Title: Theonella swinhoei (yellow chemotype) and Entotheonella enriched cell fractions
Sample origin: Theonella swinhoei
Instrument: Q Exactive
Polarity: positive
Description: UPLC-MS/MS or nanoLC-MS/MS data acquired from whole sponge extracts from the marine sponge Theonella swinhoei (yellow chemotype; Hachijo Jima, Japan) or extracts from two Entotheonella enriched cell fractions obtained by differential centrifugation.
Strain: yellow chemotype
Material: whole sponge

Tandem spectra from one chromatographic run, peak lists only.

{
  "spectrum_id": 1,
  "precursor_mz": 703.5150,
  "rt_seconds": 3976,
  "msms": {"149.0233": 390,"157.1223": 233,"175.1329": 588,"227.2004": 135,"233.1747": 239,"299.0612": 83,"312.3257": 999,"313.3291": 259,"621.4191": 69,"679.4583": 86}
}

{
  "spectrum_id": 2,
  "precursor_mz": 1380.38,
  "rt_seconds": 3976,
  "msms": {"221.0842": 352,"225.0428": 904,"239.0947": 849,"240.0954": 191,"285.0091": 562,"299.0614": 999,"300.0617": 278,"355.0695": 318,"359.0279": 578,"360.0283": 188}
}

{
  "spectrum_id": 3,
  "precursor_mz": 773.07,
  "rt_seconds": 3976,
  "msms": {"175.1329": 999,"176.1359": 114,"184.0731": 98,"233.1746": 500,"285.0089": 79,"291.2162": 110,"299.0615": 84,"355.0694": 120,"367.2671": 78,"383.2038": 125}
}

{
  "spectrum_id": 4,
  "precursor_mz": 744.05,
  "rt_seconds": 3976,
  "msms": {"233.1745": 182,"285.0092": 355,"299.0614": 999,"300.0620": 437,"301.0590": 342,"344.9759": 194,"355.0695": 315,"359.0280": 493,"360.0285": 294,"361.0260": 223}
}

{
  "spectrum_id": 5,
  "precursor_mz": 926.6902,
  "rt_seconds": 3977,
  "msms": {"130.1592": 222,"157.1223": 416,"175.1329": 999,"227.1998": 174,"233.1743": 344,"285.0095": 148,"299.0610": 246,"355.0695": 114,"359.0276": 152,"924.8322": 223}
}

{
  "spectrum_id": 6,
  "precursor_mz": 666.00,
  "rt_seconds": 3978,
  "msms": {"149.0449": 152,"175.1329": 208,"225.0428": 193,"239.0951": 169,"285.0094": 224,"359.0281": 999,"360.0284": 243,"439.2030": 290,"495.2657": 609,"496.2690": 400}
}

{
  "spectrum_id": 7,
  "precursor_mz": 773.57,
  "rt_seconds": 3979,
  "msms": {"175.1328": 999,"176.1360": 117,"184.0734": 130,"227.2010": 98,"233.1746": 509,"285.0097": 91,"291.2157": 102,"299.0597": 106,"355.0690": 88,"383.2029": 173}
}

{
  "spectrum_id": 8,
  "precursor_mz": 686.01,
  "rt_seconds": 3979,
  "msms": {"175.1329": 448,"223.0636": 286,"225.0426": 319,"285.0093": 697,"286.0097": 275,"299.0613": 392,"355.0695": 484,"359.0280": 999,"360.0282": 401,"361.0265": 339}
}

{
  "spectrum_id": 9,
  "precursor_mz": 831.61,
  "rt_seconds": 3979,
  "msms": {"175.1329": 976,"225.0430": 216,"233.1745": 448,"285.0093": 983,"299.0610": 742,"300.0615": 196,"355.0698": 829,"356.0699": 213,"359.0280": 999,"360.0281": 291}
}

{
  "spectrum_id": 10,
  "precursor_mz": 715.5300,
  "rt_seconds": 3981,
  "msms": {"149.0233": 193,"157.1222": 402,"159.1379": 80,"175.1328": 902,"176.1362": 97,"227.2003": 999,"228.2037": 135,"233.1745": 379,"291.2150": 84,"309.2263": 67}
}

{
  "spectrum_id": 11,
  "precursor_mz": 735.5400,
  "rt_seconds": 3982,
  "msms": {"157.1223": 431,"159.1380": 108,"175.1328": 999,"176.1362": 116,"184.0732": 885,"227.2003": 868,"228.2042": 112,"233.1744": 413,"255.2315": 321,"291.2159": 91}
}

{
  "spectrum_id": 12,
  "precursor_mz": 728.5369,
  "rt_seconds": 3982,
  "msms": {"157.1223": 418,"175.1329": 999,"184.0732": 166,"233.1747": 493,"285.0092": 133,"299.0614": 224,"340.3569": 321,"359.0278": 121,"418.9942": 126,"447.2906": 127}
}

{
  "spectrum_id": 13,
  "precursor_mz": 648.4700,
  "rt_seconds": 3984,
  "msms": {"135.1169": 440,"163.1481": 214,"175.1329": 342,"177.1637": 932,"189.1638": 418,"259.2419": 999,"261.2575": 358,"269.2260": 366,"363.2889": 919,"391.2841": 763}
}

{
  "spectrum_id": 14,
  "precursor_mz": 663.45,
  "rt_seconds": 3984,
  "msms": {"175.1327": 108,"227.2002": 71,"383.1400": 66,"439.2025": 357,"440.2058": 121,"495.2654": 999,"496.2687": 349,"497.2714": 58,"551.3280": 193,"552.3322": 75}
}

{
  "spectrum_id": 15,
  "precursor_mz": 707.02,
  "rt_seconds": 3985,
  "msms": {"149.0233": 76,"157.1222": 242,"159.1381": 54,"175.1329": 539,"184.0732": 241,"199.1692": 93,"227.2003": 999,"233.1741": 210,"255.2309": 55,"291.2173": 44}
}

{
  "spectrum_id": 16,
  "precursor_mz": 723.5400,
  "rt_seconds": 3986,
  "msms": {"157.1223": 472,"175.1328": 999,"176.1363": 115,"184.0733": 110,"199.1692": 120,"227.2004": 184,"233.1744": 459,"495.2656": 346,"496.2680": 122,"551.3289": 128}
}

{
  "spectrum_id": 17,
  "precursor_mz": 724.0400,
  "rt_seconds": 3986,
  "msms": {"157.1222": 442,"175.1328": 999,"199.1690": 165,"227.2003": 234,"233.1743": 431,"495.2655": 404,"496.2690": 187,"505.3339": 123,"551.3284": 155,"679.4592": 123}
}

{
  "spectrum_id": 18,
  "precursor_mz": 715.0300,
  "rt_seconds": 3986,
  "msms": {"149.0235": 116,"157.1223": 304,"159.1380": 74,"175.1329": 702,"176.1364": 70,"227.2005": 999,"228.2037": 57,"233.1748": 304,"291.2163": 59,"367.2687": 56}
}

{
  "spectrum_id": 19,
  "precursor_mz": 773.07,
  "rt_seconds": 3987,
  "msms": {"175.1329": 999,"176.1364": 110,"184.0736": 113,"233.1745": 512,"285.0095": 111,"291.2160": 115,"299.0622": 97,"355.0708": 101,"383.2038": 142,"413.2656": 100}
}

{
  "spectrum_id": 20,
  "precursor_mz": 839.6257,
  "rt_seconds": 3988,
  "msms": {"117.0913": 999,"118.0947": 81,"149.0233": 290,"157.1222": 317,"159.1381": 73,"175.1328": 659,"176.1363": 74,"227.2003": 296,"233.1740": 189,"291.2159": 65}
}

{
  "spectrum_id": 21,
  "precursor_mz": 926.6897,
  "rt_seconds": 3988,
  "msms": {"130.1594": 283,"157.1221": 534,"175.1329": 999,"233.1745": 379,"285.0085": 144,"299.0609": 175,"359.0277": 136,"679.4634": 160,"737.5027": 138,"795.5415": 139}
}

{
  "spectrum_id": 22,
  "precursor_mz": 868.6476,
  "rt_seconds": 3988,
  "msms": {"149.0233": 162,"157.1223": 524,"175.1328": 999,"227.2006": 219,"233.1746": 327,"505.3348": 147,"563.3765": 142,"621.4172": 178,"679.4575": 234,"737.5024": 142}
}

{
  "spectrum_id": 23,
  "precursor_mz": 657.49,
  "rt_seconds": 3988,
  "msms": {"149.0231": 85,"157.1224": 453,"159.1379": 105,"175.1329": 999,"176.1361": 106,"227.2005": 504,"228.2044": 70,"233.1746": 422,"291.2162": 72,"309.2259": 75}
}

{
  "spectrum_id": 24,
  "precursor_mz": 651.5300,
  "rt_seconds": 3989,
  "msms": {"175.1330": 125,"177.1638": 160,"179.1795": 104,"259.2420": 140,"261.2574": 250,"363.2889": 189,"391.2839": 114,"405.2996": 134,"649.5187": 397,"651.5334": 999}
}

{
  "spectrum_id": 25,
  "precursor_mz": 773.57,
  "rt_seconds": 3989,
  "msms": {"175.1329": 999,"176.1365": 84,"184.0732": 118,"227.2008": 88,"233.1746": 451,"285.0093": 116,"291.2163": 90,"299.0615": 88,"355.0699": 99,"383.2037": 150}
}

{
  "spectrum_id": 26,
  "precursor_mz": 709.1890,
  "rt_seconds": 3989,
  "msms": {"149.0235": 94,"157.1223": 374,"159.1381": 85,"175.1329": 972,"176.1363": 96,"199.1691": 84,"227.2004": 999,"228.2039": 180,"233.1743": 391,"472.3996": 139}
}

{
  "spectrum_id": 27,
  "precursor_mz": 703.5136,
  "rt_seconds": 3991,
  "msms": {"149.0233": 373,"157.1223": 240,"175.1328": 605,"227.2002": 119,"233.1745": 289,"312.3257": 999,"313.3288": 253,"563.3777": 64,"621.4186": 64,"679.4603": 75}
}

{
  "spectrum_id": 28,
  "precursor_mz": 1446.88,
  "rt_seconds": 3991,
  "msms": {"221.0843": 310,"225.0427": 664,"239.0947": 544,"285.0092": 803,"286.0091": 211,"299.0614": 999,"300.0615": 284,"355.0696": 361,"359.0278": 739,"360.0280": 254}
}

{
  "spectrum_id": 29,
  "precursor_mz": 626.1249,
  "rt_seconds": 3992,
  "msms": {"130.1591": 37,"149.0234": 203,"157.1222": 152,"175.1328": 262,"227.2003": 999,"233.1740": 87,"283.2627": 48,"285.0089": 44,"299.0615": 61,"355.0696": 66}
}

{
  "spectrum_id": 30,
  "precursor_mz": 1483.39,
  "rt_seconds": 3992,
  "msms": {"221.0842": 239,"225.0428": 653,"239.0947": 641,"285.0092": 703,"299.0614": 999,"300.0616": 267,"344.9752": 194,"355.0696": 329,"359.0279": 719,"360.0282": 224}
}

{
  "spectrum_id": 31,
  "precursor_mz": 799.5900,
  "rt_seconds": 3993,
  "msms": {"167.0339": 999,"168.0371": 99,"175.1329": 192,"227.2004": 64,"228.2040": 31,"233.1745": 106,"279.1588": 34,"795.5444": 30,"797.5486": 32}
}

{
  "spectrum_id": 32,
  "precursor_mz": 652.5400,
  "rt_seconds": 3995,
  "msms": {"151.1481": 118,"165.1638": 137,"175.1328": 209,"179.1794": 154,"205.1948": 147,"261.2573": 381,"363.2888": 162,"405.2993": 202,"650.5220": 216,"652.5372": 999}
}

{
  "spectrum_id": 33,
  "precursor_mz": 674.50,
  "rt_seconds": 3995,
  "msms": {"149.0233": 621,"157.1222": 259,"175.1328": 768,"176.1363": 67,"227.2003": 999,"228.2036": 174,"233.1744": 361,"255.2317": 99,"284.2943": 232,"291.2150": 74}
}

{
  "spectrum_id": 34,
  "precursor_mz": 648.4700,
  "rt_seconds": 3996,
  "msms": {"135.1169": 478,"157.1221": 399,"175.1331": 857,"177.1638": 936,"189.1637": 414,"227.2002": 389,"259.2420": 999,"269.2257": 407,"363.2889": 801,"391.2839": 687}
}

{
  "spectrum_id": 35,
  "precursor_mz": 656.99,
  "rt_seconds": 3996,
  "msms": {"149.0235": 98,"157.1223": 472,"159.1384": 85,"175.1329": 999,"176.1364": 109,"227.2003": 519,"233.1745": 488,"291.2172": 106,"309.2263": 86,"654.5517": 66}
}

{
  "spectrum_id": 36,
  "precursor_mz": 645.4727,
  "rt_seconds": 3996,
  "msms": {"149.0232": 196,"157.1224": 503,"159.1376": 106,"175.1328": 999,"227.2003": 386,"233.1743": 383,"256.2635": 208,"259.2419": 170,"347.1758": 121,"441.2929": 211}
}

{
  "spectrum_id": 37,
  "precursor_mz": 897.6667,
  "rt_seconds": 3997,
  "msms": {"130.1592": 175,"133.0858": 77,"157.1223": 494,"159.1379": 123,"175.1329": 999,"227.2014": 90,"233.1746": 341,"285.0090": 94,"299.0606": 81,"737.5033": 85}
}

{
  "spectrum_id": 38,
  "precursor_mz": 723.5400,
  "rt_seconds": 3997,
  "msms": {"157.1224": 451,"175.1329": 999,"176.1363": 119,"184.0733": 128,"199.1694": 175,"227.2003": 191,"233.1745": 423,"495.2656": 373,"496.2687": 144,"551.3309": 155}
}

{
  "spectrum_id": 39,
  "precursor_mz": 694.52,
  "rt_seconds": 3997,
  "msms": {"149.0234": 311,"157.0863": 107,"157.1224": 376,"159.1378": 98,"175.1329": 999,"176.1362": 83,"227.2002": 210,"233.1748": 430,"251.1845": 85,"268.1003": 87}
}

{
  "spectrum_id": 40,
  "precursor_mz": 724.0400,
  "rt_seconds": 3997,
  "msms": {"157.1223": 447,"175.1328": 999,"199.1693": 178,"227.2005": 220,"233.1744": 450,"447.2925": 181,"495.2651": 329,"505.3334": 184,"621.4166": 158,"679.4621": 168}
}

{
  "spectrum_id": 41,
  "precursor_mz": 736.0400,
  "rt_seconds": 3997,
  "msms": {"157.1223": 392,"174.9925": 85,"175.1328": 879,"176.1360": 107,"184.0733": 999,"185.0773": 95,"227.2004": 765,"228.2035": 105,"233.1743": 373,"255.2316": 326}
}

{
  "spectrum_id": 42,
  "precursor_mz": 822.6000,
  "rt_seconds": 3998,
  "msms": {"175.1329": 999,"176.1364": 146,"184.0733": 111,"227.2005": 995,"233.1744": 404,"255.2314": 528,"291.2161": 106,"299.0610": 105,"355.0687": 103,"551.5023": 355}
}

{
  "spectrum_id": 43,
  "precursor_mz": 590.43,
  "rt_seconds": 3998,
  "msms": {"130.1588": 310,"133.0859": 554,"149.0232": 384,"157.1222": 553,"175.1328": 999,"227.2003": 170,"233.1741": 310,"247.2058": 373,"285.0092": 264,"291.2334": 268}
}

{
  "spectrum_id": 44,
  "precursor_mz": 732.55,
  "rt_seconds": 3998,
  "msms": {"157.1221": 251,"159.1376": 75,"175.1329": 844,"176.1362": 79,"184.0733": 999,"233.1746": 317,"291.2156": 76,"309.2260": 45,"340.3571": 147,"341.3595": 59}
}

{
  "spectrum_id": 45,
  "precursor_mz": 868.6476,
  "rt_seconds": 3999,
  "msms": {"149.0234": 403,"157.1222": 513,"175.1329": 999,"227.1998": 260,"233.1743": 378,"255.2309": 176,"563.3765": 149,"679.4585": 177,"737.5016": 158,"795.5426": 185}
}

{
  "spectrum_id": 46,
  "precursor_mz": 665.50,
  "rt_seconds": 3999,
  "msms": {"157.1224": 146,"175.1328": 264,"227.2004": 128,"285.0092": 128,"359.0281": 548,"439.2029": 455,"440.2061": 140,"495.2654": 999,"496.2690": 458,"551.3287": 167}
}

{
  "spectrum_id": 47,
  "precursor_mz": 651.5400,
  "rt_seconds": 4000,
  "msms": {"151.1481": 76,"165.1637": 74,"175.1330": 105,"179.1794": 94,"205.1951": 101,"261.2574": 234,"363.2893": 126,"405.2996": 110,"649.5190": 143,"651.5338": 999}
}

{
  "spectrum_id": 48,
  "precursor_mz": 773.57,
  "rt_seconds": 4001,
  "msms": {"175.1329": 999,"184.0737": 134,"233.1744": 465,"285.0100": 110,"291.2156": 110,"355.0690": 112,"383.2042": 153,"413.2676": 101,"505.3350": 108,"737.5019": 96}
}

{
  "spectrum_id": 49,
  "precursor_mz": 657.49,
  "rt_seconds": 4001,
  "msms": {"149.0231": 87,"157.1223": 501,"159.1379": 109,"175.1329": 999,"176.1362": 104,"227.2003": 519,"228.2032": 96,"233.1745": 472,"291.2157": 85,"367.2682": 78}
}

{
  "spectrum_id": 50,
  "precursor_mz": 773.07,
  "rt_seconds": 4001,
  "msms": {"175.1329": 999,"176.1364": 108,"184.0733": 371,"233.1745": 448,"285.0093": 117,"299.0614": 111,"355.0691": 104,"383.2038": 300,"413.2649": 251,"771.4804": 182}
}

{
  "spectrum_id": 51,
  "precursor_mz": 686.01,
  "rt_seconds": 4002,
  "msms": {"149.0234": 684,"157.1224": 332,"175.1329": 763,"225.0426": 354,"285.0094": 687,"299.0610": 345,"355.0699": 406,"359.0281": 999,"360.0290": 387,"446.3841": 377}
}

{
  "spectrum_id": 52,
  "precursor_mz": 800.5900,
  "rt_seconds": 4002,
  "msms": {"167.0339": 999,"168.0375": 104,"175.1329": 313,"176.1364": 40,"233.1742": 145,"279.1580": 42,"798.6857": 39}
}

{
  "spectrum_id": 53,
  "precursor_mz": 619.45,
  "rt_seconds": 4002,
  "msms": {"130.1593": 94,"133.0859": 129,"149.0233": 218,"157.1223": 484,"175.1329": 999,"176.1359": 122,"227.2002": 504,"228.2321": 98,"229.1410": 60,"233.1738": 384}
}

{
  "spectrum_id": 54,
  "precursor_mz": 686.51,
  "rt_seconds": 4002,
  "msms": {"149.0234": 562,"157.1222": 411,"175.1330": 845,"225.0430": 331,"233.1744": 350,"285.0093": 553,"299.0614": 392,"355.0696": 395,"359.0277": 999,"360.0285": 401}
}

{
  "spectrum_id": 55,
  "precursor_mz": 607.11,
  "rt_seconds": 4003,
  "msms": {"133.0860": 339,"149.0234": 119,"157.1223": 518,"175.1329": 999,"227.2003": 145,"233.1745": 376,"285.0093": 486,"299.0612": 150,"355.0696": 321,"359.0276": 243}
}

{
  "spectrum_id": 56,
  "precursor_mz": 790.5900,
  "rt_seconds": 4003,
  "msms": {"175.1329": 999,"176.1360": 57,"184.0728": 86,"227.2007": 352,"233.1745": 427,"309.2770": 100,"679.4570": 58}
}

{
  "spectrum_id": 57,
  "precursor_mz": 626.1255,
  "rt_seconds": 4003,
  "msms": {"149.0234": 382,"157.1225": 183,"159.1378": 48,"167.0340": 52,"175.1329": 390,"227.2005": 999,"233.1745": 150,"283.2625": 52,"285.0099": 58,"355.0694": 86}
}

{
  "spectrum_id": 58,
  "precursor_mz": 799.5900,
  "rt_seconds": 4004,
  "msms": {"167.0339": 999,"168.0369": 108,"175.1328": 192,"227.2000": 84,"228.2035": 59,"233.1745": 69,"797.5529": 82}
}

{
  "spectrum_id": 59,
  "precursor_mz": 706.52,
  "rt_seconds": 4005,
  "msms": {"199.1691": 60,"227.2003": 999,"233.1740": 246,"255.2304": 64,"291.2165": 55,"309.2258": 62,"314.3342": 44,"367.2674": 50,"495.2679": 92,"551.3257": 57}
}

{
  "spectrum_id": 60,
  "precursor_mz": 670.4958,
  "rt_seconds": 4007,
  "msms": {"149.0233": 706,"157.1223": 265,"175.1329": 687,"227.2004": 999,"233.1745": 320,"285.0092": 388,"299.0614": 269,"355.0696": 272,"359.0281": 292,"361.0260": 277}
}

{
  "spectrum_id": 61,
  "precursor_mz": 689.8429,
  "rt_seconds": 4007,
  "msms": {"149.0233": 282,"157.1224": 400,"159.1380": 99,"175.1329": 999,"176.1362": 114,"227.2005": 589,"233.1745": 449,"255.2319": 105,"291.2166": 97,"299.1758": 68}
}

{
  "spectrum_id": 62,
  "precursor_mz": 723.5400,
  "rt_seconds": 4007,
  "msms": {"157.1223": 427,"175.1329": 999,"184.0733": 189,"199.1692": 224,"227.2000": 240,"233.1743": 412,"495.2650": 596,"496.2684": 166,"551.3278": 252,"621.4187": 152}
}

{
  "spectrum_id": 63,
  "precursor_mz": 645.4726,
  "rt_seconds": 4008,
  "msms": {"149.0233": 263,"157.1227": 437,"175.1329": 999,"227.2007": 441,"233.1747": 385,"256.2632": 259,"259.2411": 180,"389.2557": 89,"441.2916": 235,"447.2926": 99}
}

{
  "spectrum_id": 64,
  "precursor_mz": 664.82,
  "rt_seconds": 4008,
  "msms": {"157.1223": 91,"175.1328": 190,"227.2002": 93,"359.0277": 152,"383.1389": 92,"439.2027": 423,"440.2065": 129,"495.2654": 999,"496.2685": 402,"551.3283": 167}
}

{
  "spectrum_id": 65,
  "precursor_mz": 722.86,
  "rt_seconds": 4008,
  "msms": {"157.1222": 446,"175.1328": 999,"184.0732": 242,"199.1692": 102,"227.2003": 196,"233.1745": 449,"255.2315": 95,"495.2659": 453,"496.2673": 113,"551.3283": 175}
}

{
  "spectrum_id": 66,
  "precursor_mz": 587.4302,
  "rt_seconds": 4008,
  "msms": {"130.1591": 470,"149.0234": 207,"157.1222": 469,"175.1328": 999,"227.2004": 954,"228.2039": 821,"233.1743": 321,"313.2733": 125,"413.2660": 259,"422.8038": 199}
}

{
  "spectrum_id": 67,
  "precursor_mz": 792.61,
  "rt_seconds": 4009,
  "msms": {"175.1328": 999,"176.1360": 96,"184.0735": 118,"227.2005": 136,"233.1745": 393,"255.2307": 44,"283.2630": 46,"309.2270": 74,"309.2776": 46,"367.2677": 96}
}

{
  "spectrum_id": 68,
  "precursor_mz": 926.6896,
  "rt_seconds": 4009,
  "msms": {"157.1223": 554,"159.1380": 145,"175.1328": 999,"233.1745": 478,"359.0274": 132,"621.4163": 136,"679.4586": 212,"737.5051": 156,"795.5402": 190,"853.5840": 166}
}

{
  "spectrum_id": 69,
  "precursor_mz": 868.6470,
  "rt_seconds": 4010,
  "msms": {"130.1591": 105,"149.0232": 225,"157.1223": 490,"159.1378": 110,"175.1328": 999,"176.1360": 94,"227.2007": 306,"233.1745": 354,"255.2319": 155,"291.2159": 83}
}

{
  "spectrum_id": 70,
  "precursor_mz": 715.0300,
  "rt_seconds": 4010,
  "msms": {"149.0233": 339,"157.1223": 487,"159.1383": 97,"175.1329": 999,"176.1363": 90,"227.2003": 872,"233.1745": 519,"251.1844": 89,"291.2165": 86,"309.2281": 95}
}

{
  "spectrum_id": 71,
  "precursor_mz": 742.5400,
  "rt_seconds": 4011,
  "msms": {"157.1224": 197,"167.0554": 248,"175.1329": 469,"233.1745": 190,"239.0949": 210,"285.0093": 258,"299.0614": 999,"300.0618": 304,"344.9756": 246,"359.0279": 428}
}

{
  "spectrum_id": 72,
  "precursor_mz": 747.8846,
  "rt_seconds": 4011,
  "msms": {"157.1223": 245,"159.1380": 63,"175.1329": 639,"176.1363": 65,"184.0733": 999,"185.0777": 80,"227.2006": 103,"233.1747": 311,"234.1778": 39,"291.2159": 56}
}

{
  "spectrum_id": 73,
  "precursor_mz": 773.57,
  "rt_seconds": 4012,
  "msms": {"175.1328": 999,"176.1360": 120,"184.0733": 315,"233.1749": 471,"285.0088": 119,"299.0607": 118,"355.0706": 101,"383.2026": 220,"413.2659": 275,"771.4911": 111}
}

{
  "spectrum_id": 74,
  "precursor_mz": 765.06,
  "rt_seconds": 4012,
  "msms": {"167.0337": 139,"175.1328": 999,"184.0730": 270,"227.2001": 263,"233.1744": 351,"247.2058": 186,"255.2319": 235,"291.2302": 130,"393.2980": 245,"495.2668": 119}
}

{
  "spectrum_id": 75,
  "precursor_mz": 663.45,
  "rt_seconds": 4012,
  "msms": {"157.1224": 86,"175.1328": 187,"227.2007": 82,"233.1745": 78,"383.1401": 83,"439.2029": 348,"440.2061": 115,"495.2657": 999,"496.2688": 357,"551.3281": 181}
}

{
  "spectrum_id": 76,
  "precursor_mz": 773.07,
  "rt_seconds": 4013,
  "msms": {"173.1174": 72,"175.1329": 999,"176.1366": 82,"184.0735": 150,"233.1746": 443,"299.0614": 80,"355.0697": 66,"367.2686": 80,"383.2031": 135,"413.2666": 138}
}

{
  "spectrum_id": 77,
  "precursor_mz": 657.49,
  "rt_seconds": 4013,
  "msms": {"149.0233": 72,"157.1224": 413,"159.1380": 96,"175.1329": 999,"176.1363": 103,"227.2005": 425,"228.2038": 78,"233.1747": 407,"291.2167": 89,"367.2696": 70}
}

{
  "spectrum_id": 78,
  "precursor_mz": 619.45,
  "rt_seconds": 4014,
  "msms": {"133.0859": 194,"149.0232": 231,"157.1223": 556,"175.1329": 999,"176.1356": 170,"227.2005": 540,"228.2320": 190,"229.1407": 194,"233.1732": 380,"619.4453": 280}
}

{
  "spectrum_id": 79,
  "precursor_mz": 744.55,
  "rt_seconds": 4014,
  "msms": {"157.1223": 437,"175.1329": 999,"184.0734": 838,"227.2000": 285,"233.1747": 403,"285.0090": 424,"299.0614": 782,"300.0621": 382,"301.0591": 293,"359.0280": 337}
}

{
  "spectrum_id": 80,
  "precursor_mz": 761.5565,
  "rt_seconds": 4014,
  "msms": {"157.1223": 393,"175.1329": 999,"184.0733": 801,"227.2005": 847,"233.1745": 439,"255.2316": 174,"299.0613": 279,"393.2971": 365,"621.4184": 178,"679.4598": 196}
}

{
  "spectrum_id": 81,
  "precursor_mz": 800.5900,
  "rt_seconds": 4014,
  "msms": {"167.0339": 999,"168.0372": 131,"175.1329": 259,"233.1746": 139,"279.1583": 42}
}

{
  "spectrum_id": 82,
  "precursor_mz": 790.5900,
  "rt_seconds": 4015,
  "msms": {"175.1331": 999,"176.1368": 54,"184.0733": 222,"227.2001": 328,"233.1749": 398,"309.2780": 102,"447.2984": 48,"453.4897": 43,"577.4686": 43,"788.0396": 81}
}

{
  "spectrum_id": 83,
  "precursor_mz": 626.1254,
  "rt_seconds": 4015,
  "msms": {"149.0234": 587,"157.1223": 263,"159.1380": 69,"167.0339": 87,"175.1329": 605,"176.1365": 65,"227.2005": 999,"233.1747": 230,"283.2628": 74,"355.0686": 75}
}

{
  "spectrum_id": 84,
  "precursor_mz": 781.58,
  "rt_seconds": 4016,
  "msms": {"175.1329": 999,"176.1368": 120,"227.2005": 382,"233.1745": 467,"255.2319": 206,"393.2971": 801,"413.2655": 390,"505.3335": 106,"679.4590": 106,"737.5010": 129}
}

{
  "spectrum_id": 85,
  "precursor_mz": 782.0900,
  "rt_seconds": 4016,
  "msms": {"175.1328": 568,"227.2004": 188,"233.1747": 259,"393.2973": 999,"413.2659": 472,"447.2933": 188,"505.3333": 185,"563.3765": 198,"679.4600": 191,"737.4997": 176}
}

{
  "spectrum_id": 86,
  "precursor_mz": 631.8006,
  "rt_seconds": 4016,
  "msms": {"133.0859": 261,"149.0233": 402,"157.1223": 405,"175.1329": 999,"227.2003": 442,"228.2037": 318,"233.1744": 409,"247.2051": 233,"291.2357": 171,"422.8050": 179}
}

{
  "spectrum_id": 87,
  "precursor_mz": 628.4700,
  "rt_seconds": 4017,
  "msms": {"149.0233": 220,"157.1224": 170,"175.1329": 314,"227.2004": 999,"228.2040": 162,"233.1745": 98,"283.2634": 36,"285.0091": 36,"355.0709": 33,"422.8031": 40}
}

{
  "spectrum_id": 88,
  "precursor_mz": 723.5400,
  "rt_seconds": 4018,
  "msms": {"157.1223": 422,"159.1380": 112,"175.1329": 999,"184.0732": 137,"199.1693": 150,"227.2003": 226,"233.1744": 337,"495.2653": 440,"496.2675": 169,"551.3260": 186}
}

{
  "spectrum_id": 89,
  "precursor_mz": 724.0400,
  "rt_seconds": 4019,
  "msms": {"157.1222": 462,"175.1329": 999,"227.2006": 232,"233.1745": 428,"389.2493": 189,"447.2923": 203,"495.2654": 512,"496.2692": 185,"505.3339": 225,"551.3289": 243}
}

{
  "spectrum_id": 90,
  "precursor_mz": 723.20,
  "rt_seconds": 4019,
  "msms": {"157.1224": 448,"159.1379": 108,"175.1329": 999,"184.0732": 219,"199.1690": 116,"227.2003": 185,"233.1746": 401,"495.2660": 340,"496.2684": 114,"551.3290": 145}
}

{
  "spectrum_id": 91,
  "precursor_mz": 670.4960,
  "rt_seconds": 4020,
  "msms": {"149.0234": 167,"157.1223": 119,"175.1329": 267,"227.2004": 999,"233.1746": 117,"285.0094": 154,"299.0614": 119,"355.0695": 117,"359.0280": 107,"361.0260": 108}
}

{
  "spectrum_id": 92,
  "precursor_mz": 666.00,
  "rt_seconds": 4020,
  "msms": {"157.1223": 197,"175.1329": 439,"227.2003": 199,"233.1745": 175,"359.0279": 280,"439.2029": 432,"440.2064": 256,"495.2657": 999,"496.2690": 631,"551.3290": 149}
}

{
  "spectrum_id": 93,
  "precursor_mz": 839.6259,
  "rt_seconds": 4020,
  "msms": {"117.0913": 999,"149.0233": 450,"157.1223": 293,"175.1330": 539,"227.2004": 362,"233.1745": 201,"621.4179": 114,"679.4566": 128,"737.5030": 108,"795.5444": 120}
}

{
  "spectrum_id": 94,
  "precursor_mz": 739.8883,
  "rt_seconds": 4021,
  "msms": {"157.1222": 238,"167.0554": 211,"175.1329": 758,"227.2004": 206,"233.1746": 381,"299.0613": 999,"300.0618": 177,"344.9757": 252,"359.0280": 454,"737.5016": 622}
}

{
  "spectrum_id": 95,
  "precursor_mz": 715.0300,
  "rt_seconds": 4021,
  "msms": {"149.0232": 223,"157.1223": 467,"159.1382": 97,"175.1329": 999,"176.1359": 95,"227.2004": 924,"233.1745": 486,"251.1851": 77,"291.2174": 120,"367.2679": 81}
}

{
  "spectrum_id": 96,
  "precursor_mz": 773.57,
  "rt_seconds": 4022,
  "msms": {"175.1330": 999,"184.0734": 301,"233.1745": 423,"301.1414": 111,"383.2043": 243,"413.2658": 385,"414.2701": 149,"447.2942": 108,"505.3354": 132,"771.4861": 126}
}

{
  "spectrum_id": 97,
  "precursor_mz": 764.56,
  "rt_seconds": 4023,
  "msms": {"159.1379": 116,"167.0338": 161,"175.1328": 999,"184.0732": 199,"227.2003": 381,"233.1745": 428,"255.2315": 313,"283.2630": 142,"393.2974": 426,"394.3008": 117}
}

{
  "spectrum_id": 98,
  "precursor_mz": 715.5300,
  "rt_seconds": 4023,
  "msms": {"149.0232": 240,"157.1225": 309,"175.1330": 762,"176.1363": 70,"227.2004": 999,"228.2034": 109,"233.1746": 322,"447.2917": 96,"505.3329": 76,"621.4186": 93}
}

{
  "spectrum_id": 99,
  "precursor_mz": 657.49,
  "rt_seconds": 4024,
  "msms": {"149.0233": 82,"157.1224": 427,"159.1379": 89,"175.1329": 999,"176.1364": 79,"227.2004": 443,"233.1745": 423,"291.2155": 83,"389.2521": 71,"505.3347": 74}
}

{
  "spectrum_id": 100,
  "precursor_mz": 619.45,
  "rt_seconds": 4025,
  "msms": {"133.0861": 100,"149.0232": 128,"157.1223": 464,"159.1379": 103,"175.1328": 999,"176.1359": 118,"227.2000": 293,"233.1738": 325,"291.2151": 107,"447.2934": 94}
}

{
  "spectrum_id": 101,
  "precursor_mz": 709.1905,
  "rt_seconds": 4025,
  "msms": {"149.0233": 103,"157.1223": 350,"175.1330": 847,"176.1361": 92,"227.1795": 87,"227.2003": 999,"228.2037": 175,"233.1741": 361,"395.3654": 122,"472.4002": 169}
}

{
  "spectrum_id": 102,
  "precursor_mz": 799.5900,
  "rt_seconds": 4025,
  "msms": {"167.0339": 999,"168.0372": 96,"175.1329": 247,"227.2006": 76,"233.1742": 144,"505.3363": 60,"621.4178": 61,"737.5049": 51,"797.5464": 91}
}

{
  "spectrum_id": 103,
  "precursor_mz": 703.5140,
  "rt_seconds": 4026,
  "msms": {"149.0233": 376,"157.1223": 210,"175.1329": 620,"176.1364": 73,"227.2004": 103,"233.1746": 280,"312.3257": 999,"313.3287": 240,"563.3779": 59,"679.4597": 66}
}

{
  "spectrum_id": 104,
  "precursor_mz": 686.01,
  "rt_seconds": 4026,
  "msms": {"149.0234": 854,"157.1223": 436,"175.1329": 999,"233.1748": 375,"285.0091": 418,"299.0610": 223,"355.0697": 242,"359.0280": 510,"360.0278": 318,"446.3833": 320}
}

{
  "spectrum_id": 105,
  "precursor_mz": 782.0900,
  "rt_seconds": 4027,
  "msms": {"175.1329": 703,"227.2005": 257,"233.1745": 336,"255.2321": 159,"301.1400": 118,"393.2971": 999,"413.2658": 467,"447.2925": 127,"621.4165": 132,"679.4595": 131}
}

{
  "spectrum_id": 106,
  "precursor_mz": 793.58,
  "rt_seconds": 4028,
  "msms": {"175.1328": 999,"176.1361": 109,"184.0730": 167,"227.1997": 119,"233.1744": 438,"255.2303": 89,"291.2166": 48,"309.2271": 45,"505.3319": 46,"679.4614": 50}
}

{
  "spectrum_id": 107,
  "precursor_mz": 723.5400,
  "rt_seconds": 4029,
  "msms": {"157.1223": 395,"175.1329": 999,"199.1692": 146,"233.1746": 421,"495.2657": 404,"505.3359": 175,"551.3268": 147,"563.3771": 176,"621.4214": 168,"679.4608": 177}
}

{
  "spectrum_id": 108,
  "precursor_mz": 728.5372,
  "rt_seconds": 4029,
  "msms": {"157.1223": 368,"167.0340": 175,"175.1329": 999,"184.0736": 166,"233.1746": 522,"340.3573": 344,"389.2523": 150,"447.2926": 188,"505.3354": 205,"621.4200": 186}
}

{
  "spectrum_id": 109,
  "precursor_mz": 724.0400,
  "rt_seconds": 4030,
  "msms": {"157.1223": 438,"175.1329": 999,"227.2003": 202,"233.1746": 438,"447.2924": 207,"495.2655": 394,"505.3341": 194,"551.3291": 155,"563.3761": 175,"621.4194": 148}
}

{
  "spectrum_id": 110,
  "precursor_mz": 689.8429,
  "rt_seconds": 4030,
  "msms": {"149.0233": 311,"157.1223": 398,"159.1379": 97,"175.1328": 999,"176.1361": 112,"227.2003": 480,"233.1744": 422,"255.2320": 108,"291.2156": 99,"505.3331": 73}
}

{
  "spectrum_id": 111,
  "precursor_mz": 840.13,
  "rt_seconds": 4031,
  "msms": {"175.1329": 999,"227.2003": 596,"233.1743": 415,"447.2923": 221,"505.3350": 188,"563.3762": 243,"621.4174": 245,"679.4585": 329,"737.5012": 270,"795.5419": 244}
}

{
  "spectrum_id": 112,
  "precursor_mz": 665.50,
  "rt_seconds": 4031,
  "msms": {"157.1223": 143,"175.1329": 295,"233.1745": 111,"359.0280": 185,"383.1404": 118,"439.2028": 454,"440.2060": 185,"495.2656": 999,"496.2689": 473,"551.3285": 148}
}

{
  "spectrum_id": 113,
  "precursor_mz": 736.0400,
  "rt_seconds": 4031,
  "msms": {"157.1223": 363,"159.1381": 86,"175.1329": 790,"176.1364": 80,"184.0733": 999,"227.2003": 696,"228.2039": 87,"233.1744": 356,"255.2317": 291,"291.2164": 81}
}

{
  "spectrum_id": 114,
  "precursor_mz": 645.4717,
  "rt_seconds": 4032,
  "msms": {"149.0234": 144,"157.1223": 435,"159.1380": 92,"175.1329": 999,"176.1362": 119,"227.2003": 231,"233.1744": 347,"256.2633": 120,"447.2928": 113,"505.3348": 99}
}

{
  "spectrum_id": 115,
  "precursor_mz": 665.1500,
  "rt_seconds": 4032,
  "msms": {"157.1223": 140,"175.1328": 300,"227.2005": 109,"233.1740": 118,"359.0280": 180,"439.2027": 432,"440.2070": 158,"495.2653": 999,"496.2684": 454,"551.3282": 177}
}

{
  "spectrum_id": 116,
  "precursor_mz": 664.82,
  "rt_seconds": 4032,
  "msms": {"175.1328": 167,"359.0285": 122,"383.1402": 104,"439.2027": 424,"440.2061": 152,"495.2654": 999,"496.2687": 440,"497.2706": 86,"551.3285": 176,"552.3318": 89}
}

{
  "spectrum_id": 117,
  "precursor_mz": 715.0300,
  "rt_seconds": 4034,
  "msms": {"149.0233": 269,"157.1223": 411,"159.1379": 110,"175.1328": 999,"176.1360": 104,"227.2003": 984,"233.1745": 428,"291.2159": 105,"505.3352": 84,"679.4606": 80}
}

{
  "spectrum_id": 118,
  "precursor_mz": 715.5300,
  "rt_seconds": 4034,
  "msms": {"149.0233": 195,"157.1224": 166,"175.1330": 355,"227.2004": 999,"228.2037": 101,"233.1742": 180,"447.2918": 67,"563.3751": 68,"679.4607": 65,"713.5217": 81}
}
